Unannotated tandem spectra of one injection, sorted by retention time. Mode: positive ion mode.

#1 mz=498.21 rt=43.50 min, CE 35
-----
407.03 Th, 1000
480.16 Th, 860
385.17 Th, 692
479.32 Th, 403
481.17 Th, 305
470.25 Th, 298
439.05 Th, 265
225.19 Th, 179
461.93 Th, 172
294.18 Th, 131
469.50 Th, 129
452.26 Th, 111
454.00 Th, 93
379.03 Th, 92
454.99 Th, 70
453.29 Th, 65
478.07 Th, 61
412.07 Th, 56
463.06 Th, 55
376.91 Th, 53
367.35 Th, 51
395.07 Th, 50
311.15 Th, 49
384.06 Th, 47
460.63 Th, 47
440.90 Th, 46
398.00 Th, 44
439.99 Th, 44
-----

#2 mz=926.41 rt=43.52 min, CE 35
-----
908.33 Th, 1000
898.44 Th, 361
813.27 Th, 251
835.39 Th, 186
797.50 Th, 177
907.37 Th, 175
827.27 Th, 155
880.48 Th, 145
698.27 Th, 132
890.59 Th, 113
889.95 Th, 103
879.68 Th, 82
811.93 Th, 76
779.37 Th, 72
809.32 Th, 70
680.34 Th, 67
611.24 Th, 59
895.86 Th, 59
881.53 Th, 59
862.21 Th, 58
905.32 Th, 51
817.38 Th, 51
909.52 Th, 50
903.43 Th, 44
863.53 Th, 44
891.45 Th, 42
902.66 Th, 40
876.36 Th, 40
-----

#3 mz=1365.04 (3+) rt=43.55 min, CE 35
-----
1630.64 Th, 1000
1517.18 Th, 941
1065.81 Th, 781
1631.41 Th, 625
1280.90 Th, 573
1762.70 Th, 547
1517.96 Th, 482
1460.16 Th, 466
1753.18 Th, 390
1281.91 Th, 388
570.34 Th, 387
1761.92 Th, 384
1228.98 Th, 377
1488.80 Th, 371
1252.48 Th, 368
1963.94 Th, 357
1065.09 Th, 343
1253.47 Th, 343
1347.46 Th, 327
1754.02 Th, 303
1460.99 Th, 291
1964.88 Th, 255
1346.61 Th, 248
1602.39 Th, 235
1698.90 Th, 229
1786.22 Th, 224
1514.88 Th, 221
1042.53 Th, 220
-----

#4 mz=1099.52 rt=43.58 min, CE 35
-----
1082.61 Th, 1000
1081.54 Th, 776
1080.45 Th, 391
409.22 Th, 234
1064.57 Th, 184
645.33 Th, 137
691.25 Th, 111
1065.50 Th, 107
1072.86 Th, 88
562.10 Th, 84
1067.49 Th, 82
673.27 Th, 75
342.28 Th, 74
1052.57 Th, 73
1054.64 Th, 73
1034.97 Th, 72
505.07 Th, 70
1070.34 Th, 65
1062.67 Th, 65
933.44 Th, 62
684.35 Th, 62
924.90 Th, 62
967.07 Th, 61
984.69 Th, 58
1057.07 Th, 57
1078.44 Th, 56
1053.51 Th, 56
797.29 Th, 55
-----

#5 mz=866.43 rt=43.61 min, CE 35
-----
848.41 Th, 1000
609.30 Th, 708
847.63 Th, 693
837.44 Th, 229
819.87 Th, 204
345.21 Th, 172
829.79 Th, 171
849.30 Th, 166
724.29 Th, 158
702.39 Th, 157
830.55 Th, 148
729.95 Th, 148
633.33 Th, 146
363.25 Th, 137
821.74 Th, 136
504.30 Th, 126
751.85 Th, 113
822.61 Th, 110
591.40 Th, 93
404.89 Th, 89
838.52 Th, 87
462.37 Th, 86
474.17 Th, 84
812.64 Th, 84
856.23 Th, 83
831.37 Th, 81
573.25 Th, 79
802.04 Th, 77
-----

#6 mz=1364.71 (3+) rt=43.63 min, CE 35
-----
1065.28 Th, 1000
1630.58 Th, 849
1517.10 Th, 828
1280.93 Th, 791
1762.48 Th, 595
1488.91 Th, 581
1346.79 Th, 460
1631.34 Th, 446
1763.25 Th, 439
1517.80 Th, 407
570.53 Th, 379
1347.70 Th, 376
1229.10 Th, 354
1190.72 Th, 336
1327.18 Th, 329
1252.15 Th, 326
1761.82 Th, 325
1460.91 Th, 324
1964.70 Th, 314
1786.40 Th, 312
1753.95 Th, 306
1297.13 Th, 294
1281.71 Th, 290
1698.19 Th, 284
1253.01 Th, 275
1412.08 Th, 273
1533.48 Th, 217
1689.83 Th, 216
-----

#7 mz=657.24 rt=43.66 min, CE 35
-----
639.06 Th, 1000
366.16 Th, 225
621.09 Th, 210
638.16 Th, 210
637.02 Th, 147
563.01 Th, 146
612.73 Th, 118
647.67 Th, 103
583.28 Th, 100
542.82 Th, 95
629.20 Th, 88
204.03 Th, 84
610.69 Th, 70
640.39 Th, 66
620.43 Th, 65
584.30 Th, 65
570.71 Th, 63
520.96 Th, 63
611.53 Th, 61
274.19 Th, 61
613.70 Th, 59
537.30 Th, 59
277.21 Th, 52
471.33 Th, 50
596.12 Th, 49
572.42 Th, 47
535.38 Th, 46
558.68 Th, 46
-----

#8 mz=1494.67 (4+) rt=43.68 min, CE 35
-----
1476.67 Th, 1000
1475.80 Th, 557
1459.21 Th, 421
1423.80 Th, 377
1467.44 Th, 370
1477.73 Th, 363
1378.86 Th, 322
1430.69 Th, 268
1150.48 Th, 244
1146.03 Th, 239
1429.60 Th, 235
1466.54 Th, 226
1562.65 Th, 223
1324.47 Th, 203
1520.15 Th, 199
1458.21 Th, 192
1220.39 Th, 180
1432.80 Th, 171
1043.98 Th, 169
1896.20 Th, 169
1712.76 Th, 167
1112.57 Th, 166
1792.91 Th, 163
1428.70 Th, 159
1451.85 Th, 155
1155.61 Th, 150
1307.76 Th, 148
1077.38 Th, 143
-----

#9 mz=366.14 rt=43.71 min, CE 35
-----
204.03 Th, 1000
137.97 Th, 682
347.99 Th, 578
167.92 Th, 448
186.10 Th, 321
347.15 Th, 320
348.96 Th, 155
338.04 Th, 119
147.15 Th, 92
125.99 Th, 87
144.09 Th, 87
324.89 Th, 86
330.08 Th, 82
322.96 Th, 68
295.05 Th, 68
321.80 Th, 68
320.93 Th, 65
216.96 Th, 60
365.77 Th, 59
337.07 Th, 56
319.82 Th, 55
130.04 Th, 51
129.02 Th, 48
280.17 Th, 43
345.93 Th, 43
218.24 Th, 36
-----

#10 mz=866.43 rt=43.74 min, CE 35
-----
848.28 Th, 1000
609.44 Th, 388
847.20 Th, 248
837.46 Th, 178
633.24 Th, 161
724.25 Th, 153
829.83 Th, 147
345.25 Th, 142
819.90 Th, 109
751.94 Th, 88
846.04 Th, 88
462.35 Th, 87
363.23 Th, 85
702.22 Th, 82
820.96 Th, 79
830.66 Th, 75
468.24 Th, 62
504.29 Th, 60
615.04 Th, 57
849.45 Th, 57
720.29 Th, 55
729.86 Th, 55
801.44 Th, 54
838.54 Th, 50
516.04 Th, 48
562.09 Th, 45
433.03 Th, 43
534.08 Th, 42
-----

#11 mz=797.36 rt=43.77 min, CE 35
-----
779.15 Th, 1000
769.45 Th, 239
610.39 Th, 168
698.35 Th, 157
761.11 Th, 141
706.44 Th, 113
684.40 Th, 111
680.23 Th, 96
751.57 Th, 70
569.11 Th, 64
780.38 Th, 61
738.94 Th, 61
611.36 Th, 54
682.70 Th, 53
778.08 Th, 49
762.21 Th, 48
498.28 Th, 47
705.75 Th, 46
752.75 Th, 39
597.29 Th, 39
768.69 Th, 39
750.79 Th, 37
688.36 Th, 35
668.33 Th, 34
385.28 Th, 34
766.48 Th, 33
753.87 Th, 33
787.29 Th, 32
-----

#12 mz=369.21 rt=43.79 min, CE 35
-----
284.14 Th, 1000
351.08 Th, 603
341.15 Th, 267
298.04 Th, 140
352.06 Th, 104
350.36 Th, 98
323.06 Th, 84
272.20 Th, 57
325.09 Th, 52
340.31 Th, 50
368.82 Th, 41
169.00 Th, 38
332.97 Th, 38
296.99 Th, 35
209.07 Th, 32
327.94 Th, 31
253.99 Th, 31
324.31 Th, 30
-----

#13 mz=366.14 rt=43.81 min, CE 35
-----
204.07 Th, 1000
137.98 Th, 648
348.10 Th, 551
167.95 Th, 423
185.94 Th, 357
347.26 Th, 288
324.88 Th, 89
338.11 Th, 86
146.97 Th, 73
126.03 Th, 66
349.21 Th, 64
337.12 Th, 64
144.16 Th, 57
295.06 Th, 54
321.99 Th, 51
330.32 Th, 47
320.09 Th, 46
323.03 Th, 46
346.34 Th, 46
329.46 Th, 39
129.13 Th, 38
130.10 Th, 38
216.94 Th, 36
251.11 Th, 34
321.19 Th, 34
253.19 Th, 33
237.08 Th, 32
218.05 Th, 32
-----

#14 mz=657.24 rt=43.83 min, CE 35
-----
639.11 Th, 1000
366.08 Th, 287
638.28 Th, 278
621.09 Th, 157
543.05 Th, 134
613.28 Th, 120
637.03 Th, 115
563.09 Th, 109
520.77 Th, 105
612.60 Th, 85
277.08 Th, 80
647.66 Th, 77
640.30 Th, 76
204.11 Th, 75
274.15 Th, 73
292.06 Th, 68
628.41 Th, 67
595.14 Th, 65
642.49 Th, 61
537.08 Th, 60
556.92 Th, 59
620.24 Th, 56
584.63 Th, 55
583.02 Th, 55
554.94 Th, 54
592.43 Th, 51
568.58 Th, 50
598.93 Th, 49
-----

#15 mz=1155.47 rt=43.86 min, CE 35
-----
1137.51 Th, 1000
1138.57 Th, 653
797.45 Th, 513
1136.55 Th, 442
1127.62 Th, 279
926.45 Th, 213
698.34 Th, 197
1042.65 Th, 158
1041.71 Th, 146
569.18 Th, 137
1118.75 Th, 134
1040.59 Th, 133
1119.62 Th, 132
1123.10 Th, 125
1134.22 Th, 118
1102.39 Th, 107
1109.42 Th, 98
1105.55 Th, 88
1083.77 Th, 84
474.16 Th, 83
931.30 Th, 83
1026.64 Th, 83
779.18 Th, 82
1120.37 Th, 82
1064.56 Th, 81
1115.24 Th, 79
1082.34 Th, 78
1009.59 Th, 75
-----

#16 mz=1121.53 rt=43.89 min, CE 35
-----
1103.66 Th, 1000
1104.60 Th, 497
425.36 Th, 228
1102.97 Th, 186
1086.56 Th, 173
1091.55 Th, 153
1085.63 Th, 141
1056.51 Th, 116
1073.51 Th, 110
977.49 Th, 80
700.35 Th, 74
679.34 Th, 73
830.52 Th, 68
842.39 Th, 59
1046.65 Th, 40
1079.52 Th, 40
550.23 Th, 36
408.23 Th, 34
682.39 Th, 33
492.98 Th, 31
860.48 Th, 31
1085.00 Th, 31
717.48 Th, 30
-----

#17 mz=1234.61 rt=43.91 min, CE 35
-----
1216.66 Th, 1000
1217.62 Th, 323
1204.60 Th, 183
425.34 Th, 181
1198.56 Th, 157
1215.85 Th, 149
1186.62 Th, 138
1064.55 Th, 116
1199.60 Th, 97
1046.41 Th, 62
1174.44 Th, 60
792.26 Th, 54
830.67 Th, 54
955.24 Th, 53
717.56 Th, 51
1169.61 Th, 45
977.53 Th, 44
700.49 Th, 42
842.19 Th, 39
937.14 Th, 37
973.39 Th, 36
1197.45 Th, 34
1170.69 Th, 34
663.39 Th, 34
774.45 Th, 33
1193.93 Th, 33
635.81 Th, 31
473.39 Th, 31
-----

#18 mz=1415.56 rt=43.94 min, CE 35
-----
1397.54 Th, 1000
1398.58 Th, 666
1387.64 Th, 318
1379.58 Th, 207
1396.81 Th, 196
1324.48 Th, 193
1380.52 Th, 175
1302.54 Th, 169
1316.62 Th, 157
1284.75 Th, 109
1298.55 Th, 99
1187.61 Th, 89
1369.90 Th, 83
1285.90 Th, 70
1286.65 Th, 69
1386.62 Th, 68
1369.08 Th, 67
1266.52 Th, 66
1370.74 Th, 64
926.55 Th, 61
797.27 Th, 59
1155.59 Th, 57
1344.71 Th, 53
1211.51 Th, 52
1057.42 Th, 51
1274.22 Th, 47
1168.93 Th, 47
1352.38 Th, 46
-----

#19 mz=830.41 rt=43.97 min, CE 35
-----
812.51 Th, 1000
811.70 Th, 894
813.52 Th, 616
425.28 Th, 319
793.68 Th, 238
794.66 Th, 232
806.54 Th, 175
815.13 Th, 158
791.75 Th, 156
783.79 Th, 155
785.91 Th, 135
820.40 Th, 132
809.93 Th, 130
790.68 Th, 117
800.73 Th, 117
819.53 Th, 114
770.88 Th, 95
795.43 Th, 94
821.27 Th, 93
799.57 Th, 92
715.55 Th, 92
810.80 Th, 89
781.91 Th, 88
406.18 Th, 85
809.10 Th, 84
805.60 Th, 79
796.90 Th, 73
797.62 Th, 70
-----

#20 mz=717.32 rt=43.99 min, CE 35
-----
699.12 Th, 1000
700.36 Th, 347
425.25 Th, 344
681.04 Th, 328
682.30 Th, 165
408.28 Th, 103
602.69 Th, 77
698.00 Th, 76
673.15 Th, 75
696.80 Th, 71
588.24 Th, 69
657.39 Th, 68
390.06 Th, 67
671.40 Th, 65
623.03 Th, 61
707.55 Th, 59
688.95 Th, 52
293.03 Th, 51
580.76 Th, 50
662.63 Th, 49
672.45 Th, 47
702.56 Th, 46
687.38 Th, 46
639.07 Th, 44
664.10 Th, 39
667.10 Th, 38
265.25 Th, 37
689.65 Th, 37
-----

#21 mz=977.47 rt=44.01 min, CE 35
-----
959.55 Th, 1000
958.79 Th, 812
960.50 Th, 691
862.66 Th, 221
949.30 Th, 221
913.60 Th, 218
425.36 Th, 217
947.28 Th, 215
948.24 Th, 186
932.58 Th, 139
870.48 Th, 138
956.96 Th, 134
930.66 Th, 123
931.60 Th, 118
917.22 Th, 107
941.08 Th, 107
939.02 Th, 99
537.15 Th, 99
933.39 Th, 94
957.89 Th, 91
914.84 Th, 87
918.23 Th, 86
407.24 Th, 86
717.47 Th, 85
657.15 Th, 81
942.65 Th, 77
813.66 Th, 76
732.55 Th, 70
-----

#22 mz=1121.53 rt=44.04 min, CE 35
-----
1103.62 Th, 1000
1104.61 Th, 461
1102.81 Th, 187
425.22 Th, 171
1091.43 Th, 169
1085.55 Th, 134
1086.48 Th, 124
1073.60 Th, 95
1056.74 Th, 73
679.30 Th, 67
830.47 Th, 61
1102.03 Th, 58
1092.41 Th, 56
717.28 Th, 50
977.64 Th, 45
989.77 Th, 39
842.33 Th, 37
1093.49 Th, 37
1046.61 Th, 37
1076.91 Th, 36
392.37 Th, 34
700.45 Th, 31
1084.79 Th, 30
-----

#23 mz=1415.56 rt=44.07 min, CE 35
-----
1397.57 Th, 1000
1398.56 Th, 476
1387.54 Th, 299
1379.53 Th, 236
1302.46 Th, 232
1316.56 Th, 163
1286.47 Th, 127
1324.56 Th, 121
1380.59 Th, 121
1396.63 Th, 118
1284.54 Th, 118
1369.69 Th, 104
1298.49 Th, 98
1266.56 Th, 94
1211.37 Th, 71
1306.60 Th, 60
1169.38 Th, 55
1386.84 Th, 55
1351.83 Th, 52
1370.75 Th, 52
1057.59 Th, 49
1344.60 Th, 49
958.45 Th, 48
1155.58 Th, 47
1187.17 Th, 45
1382.10 Th, 45
1142.66 Th, 45
1039.49 Th, 43
-----

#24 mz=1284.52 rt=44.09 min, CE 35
-----
1266.60 Th, 1000
1267.59 Th, 753
1256.49 Th, 420
1155.72 Th, 219
1249.54 Th, 219
1171.57 Th, 213
1265.91 Th, 201
1185.70 Th, 190
1238.61 Th, 187
1248.26 Th, 183
1193.39 Th, 180
926.20 Th, 149
1137.49 Th, 114
1167.29 Th, 100
1056.51 Th, 97
1213.46 Th, 89
1239.64 Th, 88
1262.86 Th, 85
1170.65 Th, 84
797.36 Th, 83
1252.29 Th, 77
1152.92 Th, 71
1080.40 Th, 71
1154.51 Th, 69
1038.40 Th, 68
1084.65 Th, 64
927.36 Th, 63
1240.61 Th, 62
-----

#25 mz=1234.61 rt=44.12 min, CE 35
-----
1216.57 Th, 1000
1217.59 Th, 435
1215.63 Th, 240
425.38 Th, 145
1204.28 Th, 142
1198.33 Th, 135
1206.71 Th, 125
1191.77 Th, 119
1202.95 Th, 119
1205.16 Th, 119
1207.52 Th, 116
1189.30 Th, 97
1186.78 Th, 90
792.43 Th, 84
1190.74 Th, 80
1170.60 Th, 79
747.25 Th, 76
1169.62 Th, 74
1064.42 Th, 74
1188.11 Th, 67
635.27 Th, 63
1186.07 Th, 62
955.83 Th, 57
679.10 Th, 56
700.56 Th, 56
1209.55 Th, 55
1061.78 Th, 54
1183.41 Th, 53
-----

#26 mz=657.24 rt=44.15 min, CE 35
-----
638.53 Th, 1000
639.30 Th, 999
366.12 Th, 332
640.27 Th, 241
636.91 Th, 214
621.13 Th, 208
542.95 Th, 199
613.21 Th, 164
620.39 Th, 134
563.03 Th, 132
274.10 Th, 132
628.30 Th, 125
629.25 Th, 115
619.14 Th, 113
583.05 Th, 112
612.35 Th, 104
647.57 Th, 104
534.99 Th, 102
603.29 Th, 94
520.96 Th, 92
610.70 Th, 91
648.51 Th, 84
642.16 Th, 83
537.03 Th, 82
585.16 Th, 76
527.05 Th, 76
510.36 Th, 76
277.14 Th, 72
-----

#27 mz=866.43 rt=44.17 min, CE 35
-----
848.44 Th, 1000
847.63 Th, 794
609.33 Th, 436
837.58 Th, 201
849.43 Th, 200
819.90 Th, 183
829.89 Th, 179
633.29 Th, 160
838.51 Th, 151
345.17 Th, 134
851.25 Th, 126
504.21 Th, 115
724.34 Th, 111
363.33 Th, 95
751.83 Th, 92
830.67 Th, 83
835.32 Th, 80
821.71 Th, 79
846.51 Th, 78
702.42 Th, 77
845.75 Th, 77
820.90 Th, 76
841.07 Th, 75
802.21 Th, 74
836.26 Th, 73
802.99 Th, 71
462.30 Th, 71
377.03 Th, 69
-----

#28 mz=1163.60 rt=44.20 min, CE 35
-----
1145.47 Th, 1000
609.37 Th, 456
930.41 Th, 265
537.23 Th, 217
555.30 Th, 214
801.36 Th, 207
912.45 Th, 204
1017.41 Th, 187
684.21 Th, 181
724.55 Th, 173
783.53 Th, 142
979.60 Th, 137
702.44 Th, 135
795.42 Th, 125
1127.53 Th, 119
866.59 Th, 116
999.39 Th, 110
1035.49 Th, 88
440.22 Th, 77
519.07 Th, 74
1048.50 Th, 74
509.27 Th, 66
656.08 Th, 66
633.16 Th, 64
491.01 Th, 54
773.36 Th, 53
422.19 Th, 53
1134.62 Th, 51
-----

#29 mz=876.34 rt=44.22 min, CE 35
-----
812.33 Th, 1000
858.43 Th, 32
857.59 Th, 30
-----

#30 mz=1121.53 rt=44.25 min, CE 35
-----
1103.56 Th, 1000
1104.60 Th, 493
1102.60 Th, 305
425.27 Th, 200
1091.40 Th, 181
1092.39 Th, 130
1086.60 Th, 120
1073.49 Th, 104
1085.62 Th, 103
1056.64 Th, 96
1007.63 Th, 84
1093.45 Th, 78
977.38 Th, 75
1078.29 Th, 62
1006.74 Th, 57
1105.66 Th, 55
700.24 Th, 55
991.73 Th, 53
842.46 Th, 51
1079.73 Th, 49
1064.49 Th, 47
1084.73 Th, 45
1089.00 Th, 43
1099.84 Th, 42
960.43 Th, 41
548.25 Th, 39
679.20 Th, 38
830.48 Th, 36
-----

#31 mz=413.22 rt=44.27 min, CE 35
-----
267.09 Th, 1000
395.12 Th, 726
249.07 Th, 321
258.10 Th, 182
377.14 Th, 172
285.09 Th, 158
276.21 Th, 104
240.14 Th, 60
239.11 Th, 56
396.16 Th, 48
221.13 Th, 47
384.22 Th, 47
385.20 Th, 44
369.15 Th, 43
359.17 Th, 39
299.22 Th, 31
-----

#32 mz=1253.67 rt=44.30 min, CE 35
-----
1107.59 Th, 1000
1235.68 Th, 691
1236.66 Th, 480
978.55 Th, 451
1234.77 Th, 272
1090.47 Th, 187
1125.64 Th, 184
977.95 Th, 143
824.46 Th, 137
1162.62 Th, 126
1218.76 Th, 109
526.35 Th, 106
950.45 Th, 100
841.51 Th, 97
961.68 Th, 94
1125.03 Th, 89
994.53 Th, 87
1079.32 Th, 79
413.27 Th, 76
785.55 Th, 75
666.14 Th, 70
807.30 Th, 69
898.47 Th, 68
711.32 Th, 63
1220.86 Th, 61
1009.55 Th, 61
570.25 Th, 59
625.56 Th, 59
-----

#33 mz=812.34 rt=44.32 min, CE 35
-----
795.38 Th, 1000
740.37 Th, 901
793.51 Th, 569
697.43 Th, 446
794.32 Th, 441
714.38 Th, 220
784.54 Th, 206
721.56 Th, 178
775.73 Th, 167
723.42 Th, 119
802.26 Th, 117
669.36 Th, 115
783.67 Th, 111
791.79 Th, 111
698.32 Th, 102
570.52 Th, 89
768.27 Th, 81
679.90 Th, 77
573.32 Th, 75
680.54 Th, 70
752.80 Th, 70
767.41 Th, 68
724.31 Th, 61
773.82 Th, 58
696.53 Th, 55
753.82 Th, 54
766.29 Th, 54
656.33 Th, 52
-----

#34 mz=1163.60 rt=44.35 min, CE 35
-----
1145.57 Th, 1000
609.40 Th, 505
930.41 Th, 296
555.42 Th, 271
801.30 Th, 230
912.51 Th, 205
1017.41 Th, 204
537.25 Th, 201
702.28 Th, 193
724.44 Th, 178
783.34 Th, 176
795.38 Th, 147
1127.68 Th, 119
684.38 Th, 119
866.39 Th, 116
979.49 Th, 116
1035.46 Th, 105
999.57 Th, 94
1048.59 Th, 86
509.13 Th, 81
422.16 Th, 70
981.46 Th, 67
831.26 Th, 65
773.25 Th, 64
1066.58 Th, 61
1076.56 Th, 56
765.44 Th, 55
686.32 Th, 54
-----

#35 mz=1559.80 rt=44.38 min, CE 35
-----
1276.69 Th, 1000
1541.71 Th, 657
1163.71 Th, 353
951.43 Th, 261
1197.54 Th, 178
1540.91 Th, 170
1326.77 Th, 142
1523.66 Th, 133
795.40 Th, 123
1391.85 Th, 123
801.51 Th, 122
1258.65 Th, 121
1431.64 Th, 103
866.31 Th, 101
1395.83 Th, 100
1080.58 Th, 95
609.33 Th, 93
783.29 Th, 81
1163.07 Th, 79
1413.56 Th, 74
1066.54 Th, 72
1043.56 Th, 72
1179.57 Th, 64
537.19 Th, 60
1498.87 Th, 60
1098.69 Th, 57
1145.48 Th, 57
1326.13 Th, 54
-----

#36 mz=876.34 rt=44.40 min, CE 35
-----
812.34 Th, 1000
858.01 Th, 111
858.94 Th, 30
-----

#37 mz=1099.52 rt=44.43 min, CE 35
-----
1082.52 Th, 1000
1081.51 Th, 665
1080.50 Th, 483
409.31 Th, 264
1064.53 Th, 186
399.16 Th, 113
1062.85 Th, 112
517.22 Th, 88
1077.83 Th, 84
1056.59 Th, 83
1067.21 Th, 79
1066.15 Th, 78
1055.55 Th, 77
854.42 Th, 77
341.93 Th, 76
1071.20 Th, 76
392.29 Th, 71
1054.67 Th, 69
701.46 Th, 65
561.98 Th, 64
644.81 Th, 64
1083.45 Th, 63
1065.44 Th, 63
998.85 Th, 62
1018.14 Th, 61
1034.43 Th, 61
836.48 Th, 60
814.55 Th, 59
-----

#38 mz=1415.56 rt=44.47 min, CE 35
-----
1397.59 Th, 1000
1398.63 Th, 748
1387.78 Th, 268
1396.78 Th, 209
1324.44 Th, 203
1380.45 Th, 192
1284.54 Th, 188
1316.48 Th, 183
1370.32 Th, 180
1302.58 Th, 157
1286.63 Th, 139
1379.39 Th, 130
1386.94 Th, 126
1298.24 Th, 97
1155.50 Th, 90
1307.30 Th, 78
1285.52 Th, 74
1353.83 Th, 73
1187.17 Th, 71
1268.45 Th, 71
1211.39 Th, 67
1369.13 Th, 67
1169.44 Th, 61
1301.94 Th, 59
1168.52 Th, 58
1355.05 Th, 56
829.30 Th, 55
1272.51 Th, 55
-----

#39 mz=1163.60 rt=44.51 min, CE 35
-----
1145.65 Th, 1000
609.34 Th, 611
930.41 Th, 425
555.31 Th, 305
912.33 Th, 295
801.28 Th, 259
783.43 Th, 240
795.39 Th, 230
702.36 Th, 224
537.28 Th, 213
1145.03 Th, 204
684.28 Th, 200
866.56 Th, 198
1017.51 Th, 197
724.41 Th, 190
1035.57 Th, 145
1127.57 Th, 134
979.62 Th, 128
999.36 Th, 127
1048.43 Th, 107
440.15 Th, 106
491.31 Th, 105
509.37 Th, 89
587.10 Th, 86
1076.60 Th, 76
422.30 Th, 75
773.33 Th, 73
504.14 Th, 71
-----

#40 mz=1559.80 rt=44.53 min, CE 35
-----
1276.60 Th, 1000
1541.75 Th, 695
1163.55 Th, 427
1326.58 Th, 235
951.42 Th, 224
1391.72 Th, 202
1540.88 Th, 197
1197.34 Th, 191
1523.67 Th, 183
866.48 Th, 181
1098.67 Th, 160
1413.61 Th, 136
1258.69 Th, 126
930.30 Th, 116
609.40 Th, 114
537.21 Th, 106
1431.67 Th, 90
1179.29 Th, 88
1043.23 Th, 81
795.40 Th, 78
724.47 Th, 74
1308.49 Th, 66
1066.53 Th, 65
801.36 Th, 55
1395.62 Th, 52
1080.06 Th, 48
765.19 Th, 47
836.53 Th, 47
-----

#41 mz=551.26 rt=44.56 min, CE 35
-----
534.32 Th, 1000
533.53 Th, 876
532.76 Th, 729
523.24 Th, 378
252.15 Th, 238
516.33 Th, 184
506.34 Th, 171
437.07 Th, 145
438.28 Th, 128
456.85 Th, 125
531.01 Th, 121
515.18 Th, 111
347.34 Th, 101
381.17 Th, 77
507.28 Th, 76
419.31 Th, 73
363.20 Th, 62
504.96 Th, 58
324.12 Th, 56
480.08 Th, 52
346.63 Th, 52
514.49 Th, 47
512.96 Th, 47
465.28 Th, 46
306.13 Th, 42
248.99 Th, 41
491.46 Th, 41
422.18 Th, 39
-----

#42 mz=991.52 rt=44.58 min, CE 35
-----
973.53 Th, 1000
878.39 Th, 754
974.57 Th, 622
963.63 Th, 540
972.64 Th, 502
892.47 Th, 227
946.45 Th, 217
962.86 Th, 172
956.43 Th, 159
860.48 Th, 128
955.18 Th, 107
876.68 Th, 106
666.39 Th, 85
947.59 Th, 83
858.73 Th, 82
978.99 Th, 82
944.85 Th, 81
861.15 Th, 78
664.49 Th, 71
954.26 Th, 69
437.28 Th, 66
862.41 Th, 64
551.28 Th, 63
675.30 Th, 63
928.31 Th, 61
649.51 Th, 61
854.76 Th, 59
927.13 Th, 57
-----

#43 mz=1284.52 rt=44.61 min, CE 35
-----
1266.60 Th, 1000
1267.57 Th, 603
1256.54 Th, 275
1249.59 Th, 229
1248.62 Th, 214
1171.39 Th, 201
1185.57 Th, 190
1193.44 Th, 178
1155.59 Th, 170
1265.44 Th, 158
1238.75 Th, 155
1167.41 Th, 105
1261.49 Th, 105
1239.75 Th, 84
1255.93 Th, 77
926.22 Th, 74
1247.80 Th, 73
1080.34 Th, 73
1235.64 Th, 69
1056.08 Th, 68
1250.58 Th, 67
1038.67 Th, 61
1227.21 Th, 61
1175.49 Th, 60
680.32 Th, 60
1041.42 Th, 58
1220.53 Th, 57
1263.50 Th, 53
-----

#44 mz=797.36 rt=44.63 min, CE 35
-----
779.34 Th, 1000
769.37 Th, 256
698.35 Th, 202
706.30 Th, 111
610.43 Th, 104
760.83 Th, 97
778.17 Th, 88
680.39 Th, 87
684.24 Th, 86
750.94 Th, 85
761.50 Th, 78
751.70 Th, 73
682.90 Th, 58
776.98 Th, 54
738.73 Th, 52
758.78 Th, 50
787.82 Th, 49
688.42 Th, 48
752.61 Th, 48
762.42 Th, 46
668.14 Th, 44
573.08 Th, 42
702.91 Th, 40
385.21 Th, 38
726.31 Th, 37
609.58 Th, 35
670.32 Th, 35
654.28 Th, 33
-----

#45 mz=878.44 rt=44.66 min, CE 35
-----
860.39 Th, 1000
861.38 Th, 820
813.48 Th, 529
850.46 Th, 518
765.36 Th, 406
814.47 Th, 305
812.60 Th, 255
859.49 Th, 217
833.46 Th, 178
843.58 Th, 135
761.41 Th, 131
764.56 Th, 127
551.28 Th, 114
763.53 Th, 113
664.41 Th, 106
779.41 Th, 102
842.80 Th, 87
741.58 Th, 74
692.48 Th, 64
651.19 Th, 62
831.60 Th, 60
749.33 Th, 55
748.32 Th, 55
650.34 Th, 54
841.91 Th, 53
846.41 Th, 52
832.38 Th, 51
666.37 Th, 50
-----

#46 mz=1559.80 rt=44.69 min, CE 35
-----
1276.64 Th, 1000
1541.78 Th, 462
1163.59 Th, 453
1541.03 Th, 347
1326.60 Th, 306
951.48 Th, 220
1391.80 Th, 158
1197.59 Th, 142
866.53 Th, 127
1413.72 Th, 126
1066.48 Th, 109
1431.49 Th, 107
609.31 Th, 106
702.31 Th, 105
795.45 Th, 95
1080.58 Th, 93
801.48 Th, 89
1523.80 Th, 78
1308.58 Th, 69
930.61 Th, 69
1145.41 Th, 67
1098.31 Th, 66
1179.47 Th, 65
724.06 Th, 63
1258.81 Th, 63
555.21 Th, 61
1514.69 Th, 61
912.30 Th, 60
-----

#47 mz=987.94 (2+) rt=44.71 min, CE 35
-----
671.55 Th, 1000
1107.53 Th, 446
921.51 Th, 334
1108.62 Th, 198
970.12 Th, 187
735.44 Th, 180
662.55 Th, 124
622.91 Th, 118
588.39 Th, 104
922.53 Th, 104
868.26 Th, 103
729.00 Th, 82
1054.37 Th, 78
627.79 Th, 69
628.47 Th, 62
873.89 Th, 59
951.88 Th, 55
1240.44 Th, 54
1341.82 Th, 54
1055.32 Th, 47
955.66 Th, 47
956.43 Th, 40
1167.73 Th, 38
971.30 Th, 36
1801.86 Th, 36
451.30 Th, 35
1388.43 Th, 35
941.83 Th, 34
-----

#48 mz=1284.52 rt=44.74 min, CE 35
-----
1266.68 Th, 1000
1267.75 Th, 466
1265.80 Th, 293
1256.47 Th, 266
1171.47 Th, 156
1155.76 Th, 134
1185.66 Th, 131
1193.58 Th, 113
1248.63 Th, 103
1249.58 Th, 92
1263.93 Th, 86
1080.39 Th, 83
1056.43 Th, 78
1154.93 Th, 75
1167.43 Th, 74
1247.99 Th, 74
1239.70 Th, 68
797.45 Th, 61
698.40 Th, 52
1153.51 Th, 51
1238.27 Th, 51
1100.45 Th, 50
827.53 Th, 50
926.61 Th, 49
1262.49 Th, 46
1213.61 Th, 44
1175.85 Th, 44
1168.76 Th, 40
-----

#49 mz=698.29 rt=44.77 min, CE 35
-----
680.32 Th, 1000
679.42 Th, 362
670.48 Th, 260
662.12 Th, 258
626.36 Th, 220
681.45 Th, 153
607.33 Th, 152
585.17 Th, 108
652.41 Th, 107
669.66 Th, 106
663.16 Th, 91
654.32 Th, 81
653.48 Th, 80
569.36 Th, 64
498.32 Th, 63
638.75 Th, 63
651.77 Th, 61
583.50 Th, 60
627.42 Th, 56
609.35 Th, 54
677.76 Th, 50
589.31 Th, 49
561.29 Th, 45
543.41 Th, 42
634.26 Th, 41
407.14 Th, 40
641.48 Th, 40
603.97 Th, 39
-----

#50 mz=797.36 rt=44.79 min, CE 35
-----
779.20 Th, 1000
769.42 Th, 248
698.34 Th, 145
761.34 Th, 144
706.54 Th, 114
684.30 Th, 108
752.45 Th, 105
683.26 Th, 105
610.39 Th, 95
680.24 Th, 84
760.49 Th, 84
776.80 Th, 81
780.38 Th, 64
759.04 Th, 63
768.63 Th, 55
734.60 Th, 54
751.43 Th, 54
750.83 Th, 50
682.49 Th, 50
762.44 Th, 48
688.22 Th, 47
385.30 Th, 47
661.08 Th, 47
668.41 Th, 47
787.78 Th, 43
611.45 Th, 42
737.69 Th, 39
724.31 Th, 39
-----

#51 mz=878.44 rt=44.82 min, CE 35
-----
861.43 Th, 1000
860.49 Th, 934
850.50 Th, 575
765.42 Th, 485
859.57 Th, 234
813.37 Th, 221
833.49 Th, 165
843.46 Th, 165
764.79 Th, 136
761.44 Th, 134
551.41 Th, 130
779.43 Th, 122
664.49 Th, 111
849.79 Th, 105
814.39 Th, 99
763.54 Th, 99
692.39 Th, 85
650.36 Th, 75
579.42 Th, 73
832.62 Th, 73
666.34 Th, 69
812.54 Th, 65
749.43 Th, 64
748.32 Th, 62
480.23 Th, 58
747.38 Th, 57
762.56 Th, 56
834.58 Th, 55
-----

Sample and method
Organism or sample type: Homo sapiens
Instrument: Thermo LTQ XL
This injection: fraction: gel slice 1; material: sweat; method: gel loaded with 175ug_Peptide; treatment: exercise on treadmill; chromatography: Reversed phase; Easy-Spray PepMap 50µm x 150µm, 100Å, 2µm
Title: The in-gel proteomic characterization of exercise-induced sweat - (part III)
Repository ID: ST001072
